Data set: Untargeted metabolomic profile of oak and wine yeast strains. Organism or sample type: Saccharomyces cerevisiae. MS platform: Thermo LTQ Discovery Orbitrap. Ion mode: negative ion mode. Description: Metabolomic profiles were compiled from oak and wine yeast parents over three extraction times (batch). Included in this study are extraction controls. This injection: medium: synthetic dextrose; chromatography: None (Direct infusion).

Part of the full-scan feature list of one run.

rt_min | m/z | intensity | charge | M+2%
0.05 | 163.957 | 7.2e4 | - | -
0.05 | 72.851 | 4.4e4 | - | -
0.06 | 59.050 | 2.0e5 | - | -
0.06 | 163.961 | 6.9e4 | - | -
0.06 | 163.939 | 5.6e4 | - | -
0.06 | 655.216 | 5.2e4 | - | -
0.07 | 656.017 | 3.0e5 | - | -
0.07 | 163.896 | 5.1e4 | - | -
0.08 | 96.960 | 4.1e6 | - | -
0.08 | 164.040 | 8.4e4 | - | -
0.08 | 164.014 | 7.1e4 | - | -
0.08 | 164.081 | 4.4e4 | - | -
0.09 | 655.750 | 3.4e5 | - | -
0.09 | 314.864 | 8.2e4 | - | -
0.09 | 306.076 | 8.2e4 | - | -
0.09 | 326.619 | 5.2e4 | - | -
0.09 | 72.841 | 4.2e4 | - | -
0.10 | 163.917 | 5.9e4 | - | -
0.10 | 700.130 | 4.4e4 | - | -
0.10 | 655.133 | 3.6e4 | - | -
0.10 | 479.067 | 3.4e4 | - | -
0.10 | 656.342 | 2.1e5 | - | -
0.10 | 679.478 | 6.2e4 | - | -
0.10 | 72.925 | 4.5e4 | - | -
0.10 | 72.928 | 3.2e4 | - | -
0.11 | 96.960 | 9.8e6 | - | -
0.11 | 91.040 | 6.4e4 | - | -
0.11 | 486.202 | 5.0e4 | - | -
0.11 | 357.210 | 3.2e4 | - | -
0.11 | 288.352 | 2.7e4 | - | -
0.12 | 655.738 | 2.2e5 | 3 | -
0.12 | 656.218 | 2.2e5 | - | -
0.12 | 326.590 | 2.2e5 | - | -
0.12 | 253.217 | 1.2e5 | - | -
0.12 | 102.056 | 9.8e4 | - | -
0.12 | 326.575 | 5.4e4 | - | -
0.12 | 655.396 | 4.9e4 | - | -
0.12 | 292.895 | 4.9e4 | - | -
0.12 | 314.878 | 4.8e4 | - | -
0.12 | 326.625 | 3.2e4 | - | -
